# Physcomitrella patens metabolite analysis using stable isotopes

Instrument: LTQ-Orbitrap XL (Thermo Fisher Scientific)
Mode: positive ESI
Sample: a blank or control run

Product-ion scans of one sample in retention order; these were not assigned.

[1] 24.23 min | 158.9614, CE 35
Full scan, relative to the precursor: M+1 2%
97.036 1.000; 101.102 0.030; 107.048 0.089; 114.977 0.188; 117.023 0.305
118.050 0.079; 129.051 0.079

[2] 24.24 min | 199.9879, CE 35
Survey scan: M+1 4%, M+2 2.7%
158.993 1.000; 177.095 0.021

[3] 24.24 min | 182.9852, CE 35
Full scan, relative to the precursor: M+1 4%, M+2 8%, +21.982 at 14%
139.089 0.079; 141.986 1.000; 165.119 0.023

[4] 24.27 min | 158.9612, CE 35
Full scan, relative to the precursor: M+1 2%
97.027 1.000; 101.041 0.029; 107.048 0.044; 115.115 0.182; 117.010 0.147
118.028 0.083; 129.113 0.071

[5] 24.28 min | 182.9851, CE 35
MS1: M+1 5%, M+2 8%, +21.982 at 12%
139.111 0.063; 142.000 1.000

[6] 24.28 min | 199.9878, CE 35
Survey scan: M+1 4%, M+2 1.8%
159.045 1.000; 176.847 0.032

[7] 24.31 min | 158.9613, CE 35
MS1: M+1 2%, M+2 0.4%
97.061 1.000; 101.082 0.027; 107.042 0.051; 114.974 0.184; 117.059 0.160
118.048 0.071; 129.075 0.078

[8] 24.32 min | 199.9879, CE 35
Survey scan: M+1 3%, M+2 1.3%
158.996 1.000

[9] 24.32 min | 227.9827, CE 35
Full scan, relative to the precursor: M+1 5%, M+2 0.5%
186.922 1.000

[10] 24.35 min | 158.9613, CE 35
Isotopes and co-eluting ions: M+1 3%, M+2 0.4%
97.037 1.000; 100.979 0.028; 107.092 0.078; 115.006 0.176; 117.032 0.272
118.036 0.072; 129.063 0.077

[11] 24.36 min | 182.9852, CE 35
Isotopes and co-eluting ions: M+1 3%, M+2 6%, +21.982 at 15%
139.029 0.076; 142.029 1.000; 159.940 0.020

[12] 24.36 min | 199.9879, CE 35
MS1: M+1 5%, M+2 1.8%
158.989 1.000; 176.822 0.027

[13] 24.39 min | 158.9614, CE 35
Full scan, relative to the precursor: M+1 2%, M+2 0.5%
97.024 1.000; 101.058 0.029; 107.129 0.071; 114.977 0.190; 117.043 0.259
118.041 0.086; 129.027 0.073

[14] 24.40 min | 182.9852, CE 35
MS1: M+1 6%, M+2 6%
123.132 0.022; 139.110 0.054; 141.997 1.000

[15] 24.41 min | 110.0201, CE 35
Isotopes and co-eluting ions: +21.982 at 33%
89.635 1.000; 98.402 0.231

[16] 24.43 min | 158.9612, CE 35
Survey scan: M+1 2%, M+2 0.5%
97.048 1.000; 101.006 0.029; 107.066 0.077; 114.992 0.184; 117.021 0.292
118.123 0.081; 128.987 0.070

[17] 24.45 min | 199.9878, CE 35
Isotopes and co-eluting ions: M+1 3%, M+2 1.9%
158.988 1.000; 177.052 0.024

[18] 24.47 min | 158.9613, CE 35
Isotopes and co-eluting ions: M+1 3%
97.046 1.000; 101.028 0.028; 115.033 0.165; 117.050 0.270; 118.040 0.073
129.064 0.067

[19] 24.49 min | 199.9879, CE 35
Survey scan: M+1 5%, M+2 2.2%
158.963 1.000; 176.864 0.025

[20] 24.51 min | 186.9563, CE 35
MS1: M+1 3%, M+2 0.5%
97.040 0.165; 115.048 0.278; 125.002 0.238; 129.014 0.089; 142.039 0.044
143.020 0.198; 145.988 1.000; 147.038 0.037; 163.935 0.082; 169.106 0.026

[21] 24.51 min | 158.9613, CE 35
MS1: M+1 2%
97.027 1.000; 101.012 0.032; 107.075 0.089; 114.970 0.187; 117.024 0.334
118.033 0.091; 129.035 0.073

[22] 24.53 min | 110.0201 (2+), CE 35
89.639 1.000; 98.443 0.213

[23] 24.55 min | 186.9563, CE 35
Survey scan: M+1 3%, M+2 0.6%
97.049 0.165; 115.005 0.290; 124.986 0.227; 128.985 0.090; 142.113 0.035
142.993 0.202; 145.930 1.000; 146.995 0.042; 163.900 0.081

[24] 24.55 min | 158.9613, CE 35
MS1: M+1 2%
97.057 1.000; 101.046 0.030; 107.082 0.048; 114.935 0.190; 117.062 0.193
118.038 0.077; 129.028 0.079

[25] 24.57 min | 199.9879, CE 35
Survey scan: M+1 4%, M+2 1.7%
158.170 0.033; 159.045 1.000; 176.930 0.027

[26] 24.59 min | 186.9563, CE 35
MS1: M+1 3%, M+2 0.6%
97.041 0.172; 115.006 0.286; 125.000 0.239; 128.980 0.087; 143.010 0.183
145.950 1.000; 147.012 0.044; 163.914 0.081; 169.184 0.021

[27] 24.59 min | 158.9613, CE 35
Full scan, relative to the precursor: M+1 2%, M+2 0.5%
97.071 1.000; 101.054 0.035; 107.008 0.088; 114.977 0.187; 117.030 0.370
118.020 0.080; 129.004 0.073

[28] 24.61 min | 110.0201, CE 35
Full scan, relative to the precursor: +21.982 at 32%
65.944 0.064; 82.088 0.104; 94.992 0.034; 96.067 1.000

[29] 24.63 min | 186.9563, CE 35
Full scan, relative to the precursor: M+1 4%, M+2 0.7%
97.090 0.165; 115.020 0.277; 125.041 0.254; 129.073 0.093; 143.026 0.182
145.962 1.000; 147.033 0.047; 163.974 0.090; 168.975 0.026

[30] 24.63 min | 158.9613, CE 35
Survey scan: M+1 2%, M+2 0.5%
97.041 1.000; 101.006 0.030; 107.064 0.078; 115.007 0.172; 117.009 0.282
118.021 0.083; 129.038 0.073

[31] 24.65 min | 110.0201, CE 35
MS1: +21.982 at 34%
89.733 1.000; 98.471 0.182

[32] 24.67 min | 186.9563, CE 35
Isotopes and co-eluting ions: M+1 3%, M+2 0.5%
97.053 0.166; 115.049 0.306; 125.014 0.240; 128.966 0.086; 142.108 0.041
142.994 0.179; 145.944 1.000; 147.064 0.038; 163.896 0.078; 169.085 0.033

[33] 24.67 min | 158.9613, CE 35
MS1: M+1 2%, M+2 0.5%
97.061 1.000; 101.082 0.026; 107.106 0.093; 115.004 0.175; 117.071 0.339
118.005 0.075; 129.068 0.076

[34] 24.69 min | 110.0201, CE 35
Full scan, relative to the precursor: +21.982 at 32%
59.013 0.506; 66.097 1.000; 69.069 0.980

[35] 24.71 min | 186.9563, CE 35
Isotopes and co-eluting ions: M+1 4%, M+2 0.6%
97.046 0.174; 115.000 0.307; 125.014 0.232; 129.092 0.081; 143.024 0.176
145.968 1.000; 146.997 0.038; 163.925 0.088

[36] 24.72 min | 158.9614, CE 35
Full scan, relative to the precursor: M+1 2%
97.059 1.000; 100.996 0.030; 107.032 0.090; 114.978 0.176; 117.031 0.327
118.034 0.075; 129.008 0.070

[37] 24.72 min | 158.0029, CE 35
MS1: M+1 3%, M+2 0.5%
107.051 0.264; 117.026 1.000

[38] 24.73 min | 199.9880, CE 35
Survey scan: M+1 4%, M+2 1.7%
158.963 1.000

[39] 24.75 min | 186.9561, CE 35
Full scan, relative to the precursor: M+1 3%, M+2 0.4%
97.045 0.165; 115.006 0.275; 125.036 0.229; 128.975 0.081; 142.161 0.041
143.027 0.184; 145.954 1.000; 147.061 0.042; 163.865 0.080; 169.112 0.022

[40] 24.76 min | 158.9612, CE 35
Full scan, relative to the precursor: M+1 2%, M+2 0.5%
97.084 1.000; 101.059 0.027; 107.035 0.096; 114.949 0.173; 117.075 0.367
118.020 0.080; 129.022 0.080

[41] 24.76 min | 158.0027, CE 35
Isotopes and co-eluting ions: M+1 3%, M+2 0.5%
107.035 0.287; 117.028 1.000

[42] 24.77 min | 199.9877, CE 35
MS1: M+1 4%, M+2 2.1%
159.001 1.000; 176.908 0.032

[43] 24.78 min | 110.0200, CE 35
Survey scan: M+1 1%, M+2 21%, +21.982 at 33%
89.730 1.000; 98.406 0.187

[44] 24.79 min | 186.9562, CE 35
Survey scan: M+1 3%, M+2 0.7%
97.084 0.180; 114.997 0.300; 125.093 0.234; 128.986 0.087; 142.144 0.044
143.006 0.190; 144.062 0.021; 145.978 1.000; 147.064 0.040; 163.916 0.085
169.110 0.033

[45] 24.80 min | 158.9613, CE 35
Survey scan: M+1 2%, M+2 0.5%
97.035 1.000; 101.133 0.026; 107.055 0.065; 115.133 0.162; 117.043 0.272
118.093 0.072; 129.046 0.084

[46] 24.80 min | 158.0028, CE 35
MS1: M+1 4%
107.070 0.256; 117.065 1.000

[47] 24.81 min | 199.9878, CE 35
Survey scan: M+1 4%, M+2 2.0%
74.170 0.056; 100.211 0.024; 159.007 1.000

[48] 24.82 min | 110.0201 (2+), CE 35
89.709 1.000; 98.413 0.201

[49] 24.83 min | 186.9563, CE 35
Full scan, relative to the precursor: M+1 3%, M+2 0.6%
97.066 0.173; 114.982 0.285; 125.011 0.255; 129.041 0.091; 142.995 0.182
145.950 1.000; 147.053 0.047; 163.929 0.086; 169.063 0.030

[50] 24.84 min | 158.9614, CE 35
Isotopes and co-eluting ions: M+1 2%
97.052 1.000; 101.111 0.024; 107.052 0.075; 114.957 0.192; 117.057 0.287
118.109 0.088; 128.994 0.076

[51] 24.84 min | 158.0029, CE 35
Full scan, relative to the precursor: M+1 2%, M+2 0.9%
107.138 0.266; 117.034 1.000

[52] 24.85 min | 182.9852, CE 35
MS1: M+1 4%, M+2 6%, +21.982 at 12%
123.162 0.023; 139.028 0.061; 141.993 1.000

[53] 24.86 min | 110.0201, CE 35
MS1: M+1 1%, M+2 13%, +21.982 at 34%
89.616 1.000; 97.848 0.029; 98.489 0.272

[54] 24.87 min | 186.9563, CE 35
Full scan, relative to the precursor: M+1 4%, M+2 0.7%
97.090 0.177; 115.037 0.283; 125.035 0.249; 129.066 0.091; 142.072 0.038
143.120 0.191; 146.010 1.000; 147.038 0.043; 163.921 0.084; 169.024 0.045

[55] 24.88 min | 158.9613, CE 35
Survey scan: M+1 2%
97.051 1.000; 101.086 0.028; 107.050 0.082; 114.973 0.199; 117.054 0.311
118.050 0.087; 129.080 0.074

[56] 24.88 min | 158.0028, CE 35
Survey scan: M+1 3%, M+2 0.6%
107.052 0.271; 117.020 1.000

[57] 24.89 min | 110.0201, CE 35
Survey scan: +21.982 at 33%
82.102 0.356; 104.900 0.186; 106.868 0.214; 108.112 1.000

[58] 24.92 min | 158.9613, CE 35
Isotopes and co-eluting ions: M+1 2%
97.084 1.000; 100.982 0.030; 107.067 0.078; 114.914 0.184; 117.091 0.330
117.994 0.086; 129.076 0.078

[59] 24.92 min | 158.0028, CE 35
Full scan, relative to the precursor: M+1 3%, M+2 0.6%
107.028 0.239; 117.037 1.000

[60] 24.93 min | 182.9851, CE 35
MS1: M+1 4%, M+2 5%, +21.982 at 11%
139.127 0.069; 142.001 1.000

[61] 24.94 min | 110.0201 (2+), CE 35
89.584 1.000; 98.423 0.289

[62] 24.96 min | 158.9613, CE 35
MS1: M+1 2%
97.034 1.000; 100.961 0.031; 107.053 0.101; 114.949 0.178; 117.066 0.370
118.010 0.075; 129.006 0.067

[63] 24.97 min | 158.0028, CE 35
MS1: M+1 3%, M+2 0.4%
107.065 0.275; 117.065 1.000

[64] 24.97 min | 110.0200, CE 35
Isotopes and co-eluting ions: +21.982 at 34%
89.712 1.000; 98.389 0.217

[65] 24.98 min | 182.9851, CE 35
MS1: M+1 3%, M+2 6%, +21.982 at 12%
139.092 0.066; 142.011 1.000; 165.205 0.021

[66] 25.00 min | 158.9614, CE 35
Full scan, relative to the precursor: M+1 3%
97.041 1.000; 101.036 0.029; 107.059 0.073; 114.991 0.198; 117.010 0.273
118.038 0.076; 128.974 0.067

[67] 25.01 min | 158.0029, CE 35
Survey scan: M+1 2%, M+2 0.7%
107.050 0.246; 117.062 1.000

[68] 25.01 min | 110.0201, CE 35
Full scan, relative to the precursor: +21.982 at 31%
66.035 1.000; 102.951 0.305; 106.953 0.944

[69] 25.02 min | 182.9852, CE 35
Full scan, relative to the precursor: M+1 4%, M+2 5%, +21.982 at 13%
123.167 0.024; 139.078 0.065; 142.003 1.000; 165.183 0.023

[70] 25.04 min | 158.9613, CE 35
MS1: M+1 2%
97.032 1.000; 100.999 0.029; 107.148 0.054; 114.989 0.177; 117.037 0.212
118.041 0.078; 129.006 0.066

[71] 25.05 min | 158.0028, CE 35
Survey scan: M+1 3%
107.053 0.256; 117.046 1.000

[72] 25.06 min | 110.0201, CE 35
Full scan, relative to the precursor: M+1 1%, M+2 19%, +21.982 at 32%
81.067 0.538; 103.996 1.000; 105.042 0.876

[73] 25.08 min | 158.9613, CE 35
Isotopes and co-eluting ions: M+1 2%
97.067 1.000; 101.028 0.027; 107.042 0.060; 115.020 0.188; 117.069 0.211
117.997 0.076; 129.053 0.068

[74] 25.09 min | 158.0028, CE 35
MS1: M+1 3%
107.062 0.285; 117.013 1.000
